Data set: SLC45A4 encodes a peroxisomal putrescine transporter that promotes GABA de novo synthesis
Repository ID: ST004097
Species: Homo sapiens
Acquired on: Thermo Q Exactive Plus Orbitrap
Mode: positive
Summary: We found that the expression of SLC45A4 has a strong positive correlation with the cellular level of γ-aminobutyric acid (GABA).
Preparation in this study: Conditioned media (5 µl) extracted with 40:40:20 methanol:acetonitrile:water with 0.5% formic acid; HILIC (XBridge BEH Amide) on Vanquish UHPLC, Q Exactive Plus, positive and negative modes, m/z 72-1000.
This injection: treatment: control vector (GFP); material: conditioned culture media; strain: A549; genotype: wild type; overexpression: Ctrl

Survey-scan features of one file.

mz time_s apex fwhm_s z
147.162 381 1.6e5 43 -
302.974 381 1.4e5 13 -
340.882 381 1.4e5 9 -
206.027 381 1.4e5 10 -
358.918 381 1.3e5 9 -
402.882 381 1.3e5 9 -
526.883 381 1.2e5 7 -
548.865 381 9.8e4 7 -
632.847 381 7.1e4 7 -
200.237 381 6.3e4 94 -
333.188 381 5.4e4 9 -
82.053 381 3.9e4 32 -
127.123 381 9.9e4 43 -
239.947 381 8.7e4 15 -
118.150 381 6.7e4 42 -
279.939 381 5.6e4 11 -
208.939 381 4.7e4 5 -
155.154 381 4.4e4 15 -
407.911 381 4.3e4 5 -
323.929 382 7.8e4 12 -
153.200 382 4.5e4 26 -
135.176 382 1.7e5 42 -
104.959 382 1.5e5 2 -
319.895 382 7.4e4 9 -
160.181 382 9.6e4 42 -
319.136 382 9.5e4 9 -
130.142 382 7.1e4 39 -
290.853 382 5.2e4 12 -
363.162 382 5.1e4 7 -
245.234 382 3.9e4 20 -
119.086 383 4.5e4 17 -
146.221 383 4.1e4 23 -
134.118 384 4.9e4 32 -
275.110 384 1.5e5 14 -
78.119 384 7.4e4 43 -
153.209 385 1.4e5 44 -
224.881 385 8.1e4 18 -
253.924 385 5.8e4 13 -
158.165 385 4.3e4 41 -
161.165 385 4.6e4 43 -
146.109 385 4.1e4 8 -
181.170 385 1.2e5 26 -
213.931 387 4.1e4 10 -
155.081 389 5.9e4 17 -
72.082 390 7.8e4 45 -
203.976 390 5.1e4 28 -
184.889 391 1.9e5 47 -
94.066 392 4.2e4 29 -
100.051 393 5.6e4 36 -
263.997 393 5.9e4 25 -
258.033 393 4.5e4 8 -
176.029 394 7.2e4 12 -
419.275 396 1.5e5 16 -
354.264 396 4.0e4 18 -
176.997 397 1.0e5 40 -
95.078 397 4.4e4 10 -
114.055 397 5.0e4 16 -
584.357 397 3.9e4 3 -
401.207 397 8.1e4 16 -
135.048 397 5.9e4 8 -
111.017 397 4.8e4 22 -
204.994 397 4.5e4 34 -
240.180 398 4.0e4 33 -
193.002 399 5.4e4 64 -
203.934 399 9.3e4 56 -
119.086 400 4.6e4 2 -
244.264 400 3.9e4 4 -
121.071 400 6.1e4 9 -
268.176 400 3.9e4 32 -
144.102 401 9.0e4 47 -
247.885 401 5.8e4 49 -
231.084 401 1.7e5 42 -
202.994 402 1.1e5 44 -
226.165 402 4.1e4 71 -
119.086 402 5.2e4 2 -
141.983 402 4.6e4 37 -
163.907 403 4.0e4 54 -
119.085 403 4.4e4 2 -
415.277 404 4.3e4 8 -
101.071 404 1.7e5 34 -
140.045 404 3.9e4 9 -
111.067 405 6.4e4 550 -
157.974 406 8.9e4 41 -
119.086 406 4.8e4 3 -
128.071 406 4.0e4 14 -
146.093 407 1.1e5 13 -
139.988 407 1.2e5 40 -
150.106 408 4.7e4 7 -
201.026 408 4.1e4 20 -
252.189 408 4.0e4 6 -
119.086 409 4.4e4 4 -
385.209 409 3.8e4 5 -
416.286 409 4.2e4 55 -
206.078 410 6.6e4 42 -
182.139 410 5.6e4 245 -
584.356 410 3.9e4 10 -
202.001 411 4.8e4 36 -
184.046 411 9.3e4 39 -
138.066 411 4.5e4 30 -
167.118 412 4.1e4 8 -
183.062 412 4.6e4 33 -
176.092 412 5.9e4 17 -
96.056 412 4.8e4 64 -
156.088 413 1.8e5 32 -
182.032 413 1.7e5 39 -
100.087 413 8.3e4 48 -
218.034 413 5.7e4 17 -
222.170 413 3.8e4 6 -
119.086 413 5.5e4 93 -
393.265 413 4.7e4 10 -
185.129 413 4.1e4 43 -
302.196 413 3.8e4 2 -
315.123 413 1.1e5 65 -
225.072 413 1.0e5 41 -
256.014 413 6.0e4 18 -
167.049 414 1.1e5 40 -
553.913 414 9.1e4 10 -
142.134 414 6.3e4 42 -
145.134 414 5.3e4 52 -
242.053 414 3.9e4 34 -
157.170 414 8.1e4 49 -
158.013 414 5.5e4 38 -
76.076 414 4.4e4 71 -
139.050 414 2.1e5 59 -
199.039 414 7.7e4 38 -
185.021 414 5.7e4 39 -
124.024 414 3.9e4 31 -
230.140 415 4.1e4 57 -
392.288 415 3.8e4 9 -
214.988 415 2.1e5 18 -
588.959 415 1.9e5 9 -
535.883 415 1.2e5 9 -
614.939 415 1.1e5 9 -
573.911 415 8.7e4 9 -
619.882 415 6.7e4 10 -
576.910 415 6.2e4 8 -
567.941 415 4.4e4 3 -
512.895 415 4.2e4 9 -
182.102 415 9.1e4 16 -
597.913 415 7.8e4 11 -
595.934 415 5.4e4 7 -
215.223 415 3.9e4 5 -
309.217 415 3.9e4 17 -
166.051 416 7.9e4 40 -
213.153 416 4.7e4 40 -
200.034 416 4.6e4 23 -
570.940 416 9.7e4 11 -
579.908 416 7.7e4 9 -
168.077 416 4.6e4 18 -
291.972 416 4.0e4 30 -
245.113 417 7.4e4 10 -
184.133 417 4.1e4 4 -
164.029 417 1.4e5 19 -
115.062 417 8.6e4 44 -
406.280 417 7.2e4 31 -
153.103 417 5.3e4 267 -
256.024 417 4.9e4 12 -
89.054 418 6.7e4 48 -
165.076 418 5.0e4 13 -
128.071 418 4.6e4 33 -
250.995 418 5.4e4 29 -
244.264 418 5.1e4 58 -
126.066 418 4.3e4 35 -
185.165 418 4.1e4 29 -
160.097 419 5.6e4 52 -
392.264 420 5.1e4 45 -
210.019 420 4.3e4 5 -
197.128 420 4.0e4 3 -
149.060 420 1.8e5 140 -
130.159 420 1.2e5 401 -
227.991 420 5.7e4 6 -
141.066 420 5.6e4 83 -
143.082 420 3.9e4 27 -
74.061 421 1.5e5 22 -
197.090 421 7.1e4 44 -
168.063 421 4.2e4 6 -
198.074 421 4.0e4 24 -
191.092 423 4.3e4 40 -
213.160 423 3.9e4 34 -
99.045 423 4.0e4 22 -
178.022 424 5.2e4 54 -
130.061 425 1.2e5 39 -
113.035 427 4.8e4 48 -
180.049 428 6.3e4 27 -
269.016 428 1.4e5 49 -
76.040 429 9.8e4 13 -
234.170 430 1.1e5 45 -
347.094 430 1.8e5 7 -
249.050 430 1.2e5 29 -
369.076 430 8.8e4 8 -
391.058 430 4.9e4 7 -
123.085 430 4.3e4 39 -
181.134 430 4.2e4 29 -
158.067 430 3.9e4 22 -
230.989 431 1.2e5 35 -
173.129 432 3.9e4 32 -
459.304 432 3.9e4 15 -
168.946 432 3.9e4 22 -
227.068 434 1.2e5 114 -
230.175 434 4.1e4 29 -
259.105 435 4.4e4 24 -
254.005 435 1.7e5 31 -
247.034 436 8.4e4 29 -
360.150 437 2.0e5 9 -
195.080 437 4.2e4 8 -
217.107 438 9.7e4 2 -
366.109 438 7.0e4 8 -
226.034 440 4.8e4 26 -
232.023 441 5.9e4 40 -
198.149 441 4.2e4 26 -
264.060 441 7.5e4 31 -
242.079 443 1.8e5 111 1
197.968 443 5.1e4 36 -
282.118 443 4.3e4 68 -
209.173 443 3.8e4 27 -
222.062 445 4.0e4 21 -
138.030 445 4.3e4 32 -
123.081 446 4.1e4 31 -
393.265 446 3.9e4 16 -
330.958 446 5.3e4 21 -
327.141 447 4.6e4 27 -
392.288 447 4.3e4 47 -
220.118 447 4.3e4 50 -
350.045 447 5.7e4 20 -
650.396 447 5.3e4 45 -
564.359 447 4.7e4 6 -
202.144 447 4.7e4 40 -
276.018 447 4.2e4 7 -
354.264 447 3.8e4 26 -
401.207 447 1.2e5 129 -
296.100 447 6.7e4 93 -
680.479 447 4.2e4 6 -
481.317 448 5.0e4 6 -
213.022 448 5.0e4 18 -
225.196 448 4.0e4 3 -
198.149 448 3.8e4 4 -
217.107 448 9.4e4 8 -
288.290 448 1.6e5 390 -
188.035 448 1.6e5 12 -
584.356 448 6.9e4 16 -
95.025 448 4.5e4 8 -
430.265 448 4.3e4 34 -
139.050 449 1.2e5 1 -
540.330 449 6.7e4 15 -
273.043 449 5.9e4 21 -
350.327 449 4.0e4 22 -
192.044 449 1.0e5 16 -
187.030 449 5.7e4 9 -
110.109 449 4.9e4 8 -
207.014 449 1.1e5 15 -
172.080 449 7.6e4 12 -
181.139 449 5.5e4 12 -
499.144 449 3.9e4 4 -
117.030 450 4.9e4 102 -
85.029 450 4.5e4 7 -
192.138 450 4.4e4 32 -
154.123 450 4.3e4 6 -
437.035 450 1.7e5 10 -
146.118 450 1.4e5 12 -
102.075 450 9.8e4 12 -
237.196 450 8.6e4 536 -
524.161 450 6.0e4 8 -
296.170 450 5.1e4 70 -
173.128 450 4.6e4 12 -
162.113 450 4.3e4 2 -
278.131 450 4.2e4 3 -
680.442 450 4.0e4 10 -
229.068 450 4.0e4 8 -
124.097 450 3.9e4 5 -
264.253 450 3.9e4 20 -
496.114 450 3.8e4 8 -
309.217 450 3.8e4 21 -
293.146 450 8.7e4 7 -
539.172 450 5.1e4 8 -
167.118 450 4.5e4 38 -
123.100 450 4.3e4 6 -
386.238 450 4.1e4 7 -
227.139 450 3.9e4 2 -
354.113 451 1.4e5 10 -
527.143 451 9.3e4 10 -
186.036 451 5.4e4 6 -
605.085 451 5.3e4 5 -
342.212 451 4.0e4 8 -
459.017 451 9.7e4 11 -
331.092 451 6.3e4 8 -
150.084 451 5.6e4 9 -
379.032 451 5.3e4 9 -
371.047 451 5.3e4 12 -
237.133 451 4.4e4 13 -
561.154 451 4.3e4 3 -
82.053 451 5.2e4 112 -
132.054 452 2.0e5 12 -
205.130 452 1.7e5 9 -
459.303 452 5.6e4 3 -
393.265 452 5.2e4 6 -
203.092 452 5.0e4 39 -
540.832 452 4.7e4 3 -
477.161 452 4.4e4 8 -
100.040 452 4.4e4 10 -
256.154 452 4.2e4 4 -
135.102 452 4.1e4 5 -
267.026 452 3.8e4 7 -
507.291 452 3.8e4 4 -
505.161 452 8.2e4 8 -
130.003 452 8.1e4 11 -
140.057 452 6.0e4 25 -
154.102 452 5.7e4 9 -
310.222 452 5.4e4 125 -
437.291 452 5.0e4 21 -
502.179 452 4.4e4 6 -
131.047 452 1.2e5 11 -
252.095 452 9.7e4 9 -
149.083 452 9.5e4 13 -
252.171 452 8.5e4 13 -
380.254 452 5.8e4 107 -
328.063 452 5.2e4 8 -
282.118 452 4.9e4 66 -
170.056 453 9.2e4 11 -
378.092 453 8.8e4 12 -
420.279 453 8.5e4 34 -
224.186 453 6.3e4 191 -
116.082 453 5.4e4 12 -
628.382 453 5.1e4 15 -
415.277 453 4.8e4 42 -
350.326 453 4.6e4 26 -
240.181 453 4.1e4 4 -
171.062 453 8.9e4 10 -
129.066 453 7.7e4 14 -
230.140 453 4.8e4 71 -
229.202 453 4.7e4 6 -
302.196 453 4.4e4 6 -
188.092 453 4.3e4 4 -
247.227 453 4.3e4 25 -
360.223 453 4.3e4 12 -
135.176 453 4.1e4 21 -
318.264 453 3.8e4 3 -
290.965 453 1.8e5 19 -
394.353 453 3.9e4 16 -
680.479 453 3.9e4 2 -
183.077 453 3.9e4 1 -
517.190 453 3.8e4 7 -
217.107 454 1.2e5 3 -
399.178 454 8.6e4 16 -
157.050 454 5.0e4 120 -
316.197 454 4.4e4 37 -
179.118 454 3.9e4 19 -
147.134 454 2.1e5 3 -
139.050 454 1.2e5 2 -
130.097 454 1.1e5 15 -
335.181 454 6.6e4 50 -
164.079 454 5.8e4 122 -
213.160 454 4.0e4 58 -
393.103 454 6.1e4 19 -
246.976 454 4.8e4 3 -
438.379 454 4.6e4 23 -
198.185 454 4.5e4 12 -
184.133 454 4.4e4 103 -
227.089 454 4.2e4 13 -
154.123 454 4.0e4 2 -
147.021 455 2.1e5 9 -
145.134 455 4.0e4 4 -
139.050 456 1.3e5 3 -
276.018 456 4.7e4 10 -
273.167 456 4.0e4 6 -
392.264 456 3.8e4 17 -
217.106 456 9.7e4 3 -
225.196 456 4.6e4 1 -
322.186 456 4.1e4 9 -
285.174 456 3.9e4 3 -
213.153 457 4.1e4 6 -
309.217 457 4.0e4 46 -
123.085 458 4.0e4 6 -
138.066 458 4.3e4 86 -
159.113 459 4.4e4 87 -
217.106 461 1.0e5 9 -
150.014 461 9.1e4 14 -
166.098 462 5.2e4 371 -
194.147 462 4.9e4 113 -
88.040 462 8.9e4 35 -
225.148 463 5.9e4 10 -
393.265 463 4.3e4 13 -
160.133 466 4.3e4 10 -
185.129 466 4.3e4 61 -
274.274 467 6.7e4 174 -
345.076 467 4.7e4 11 -
244.264 467 4.1e4 48 -
147.134 467 3.8e4 5 -
217.106 467 9.7e4 10 -
168.077 467 5.2e4 31 -
402.117 469 4.1e4 36 -
116.035 470 1.0e5 21 -
163.983 470 5.3e4 111 -
254.005 472 1.8e5 113 -
205.147 472 3.8e4 23 -
225.196 473 4.0e4 32 -
217.106 473 9.6e4 6 -
628.383 474 3.9e4 15 -
276.950 475 5.2e4 22 -
306.011 475 4.1e4 27 -
217.106 477 1.0e5 6 -
